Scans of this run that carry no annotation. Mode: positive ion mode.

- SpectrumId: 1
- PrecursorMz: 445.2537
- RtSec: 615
#Ion m/z|RA
443.300|100
443.334|56
399.396|26
177.113|19
311.836|18
400.239|17
302.237|14
166.085|13
399.244|13
168.038|12

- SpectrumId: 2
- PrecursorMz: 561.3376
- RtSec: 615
#Ion m/z|RA
559.384|100
558.451|68
559.524|42
165.090|39
559.466|32
166.096|15
516.328|13
124.091|11
179.103|9
183.063|8
169.991|7
513.437|6
515.362|6
178.091|6
247.163|6
443.351|6
515.320|6
218.076|6

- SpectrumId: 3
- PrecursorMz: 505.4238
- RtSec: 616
#Ion m/z|RA
503.286|100
503.532|58
505.431|18
314.300|9
382.153|8
503.445|7
457.296|7
437.041|7
411.278|7
447.286|6
441.509|6
319.302|5
461.155|5
502.395|5
503.359|5
503.209|5
235.219|5
444.357|5

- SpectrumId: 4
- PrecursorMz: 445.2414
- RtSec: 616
#Ion m/z|RA
445.242|100
443.296|28
443.337|24
422.299|11
149.024|10
403.365|9
332.135|8
443.168|8
411.212|7
399.242|6
443.395|5

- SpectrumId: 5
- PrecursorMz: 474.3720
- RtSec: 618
#Ion m/z|RA
474.376|100
471.324|47
431.357|29
472.343|20
98.983|17
432.367|14
111.094|10
221.117|10
319.301|10
206.068|9
249.129|9
471.407|9
445.324|9
208.112|7
234.093|7
357.988|7
472.389|7
189.135|6

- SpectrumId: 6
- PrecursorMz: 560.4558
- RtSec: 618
#Ion m/z|RA
558.449|100
165.091|55
512.444|16
430.372|12
297.309|9
497.350|9
515.320|9
558.382|9
288.155|8
443.380|8
457.279|8
242.282|7
178.085|6
292.162|6
201.086|6
544.484|6
557.561|6
208.211|6

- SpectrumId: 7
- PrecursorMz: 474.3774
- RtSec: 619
#Ion m/z|RA
474.380|100
431.351|23
472.333|23
471.327|23
472.364|16
444.338|13
472.454|12
431.232|10
217.157|9
403.928|9
307.115|9
251.044|8
472.255|7
161.094|7
445.337|7
168.180|6
251.113|6
161.059|6

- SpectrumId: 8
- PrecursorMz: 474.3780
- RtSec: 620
#Ion m/z|RA
474.373|100
471.330|46
472.331|38
98.983|11
179.096|10
431.346|9
444.337|9
432.373|8
167.067|7
432.315|6
471.058|6
293.205|5
472.478|5
430.308|4
471.442|4

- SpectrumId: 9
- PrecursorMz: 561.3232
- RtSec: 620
#Ion m/z|RA
561.327|100
559.381|70
165.092|50
558.448|33
516.316|15
559.529|12
308.253|12
190.082|11
149.108|10
177.131|10
558.906|10
201.091|9
283.247|9
124.089|8
168.073|8
247.160|8
495.415|8
246.150|7

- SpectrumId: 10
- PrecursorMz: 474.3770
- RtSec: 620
#Ion m/z|RA
474.375|100
471.327|39
472.333|26
472.478|12
444.332|11
193.087|10
215.049|7
98.982|6
431.351|6
232.077|6
472.383|6
137.109|5
189.133|5
235.096|5
260.116|5
217.117|5
247.105|5
251.108|5

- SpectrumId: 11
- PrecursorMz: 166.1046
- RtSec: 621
#Ion m/z|RA
124.086|100
149.069|19
125.086|16
84.047|8
150.057|7
107.051|6
126.028|5
114.060|4

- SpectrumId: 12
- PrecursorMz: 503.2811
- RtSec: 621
#Ion m/z|RA
503.283|100
501.346|26
501.514|26
457.298|11
458.295|11
283.165|10
443.360|10
332.969|9
501.405|9
328.106|8
399.240|8
437.194|8
500.396|8
166.099|8
411.271|8
102.073|8
420.295|8
230.107|6

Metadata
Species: Homo sapiens
Instrument: maXis
Study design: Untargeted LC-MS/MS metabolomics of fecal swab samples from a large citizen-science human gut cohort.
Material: feces
Extract: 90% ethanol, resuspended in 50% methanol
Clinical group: unhealthy (not otherwise specified)
Data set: AmericanGut3K dataset
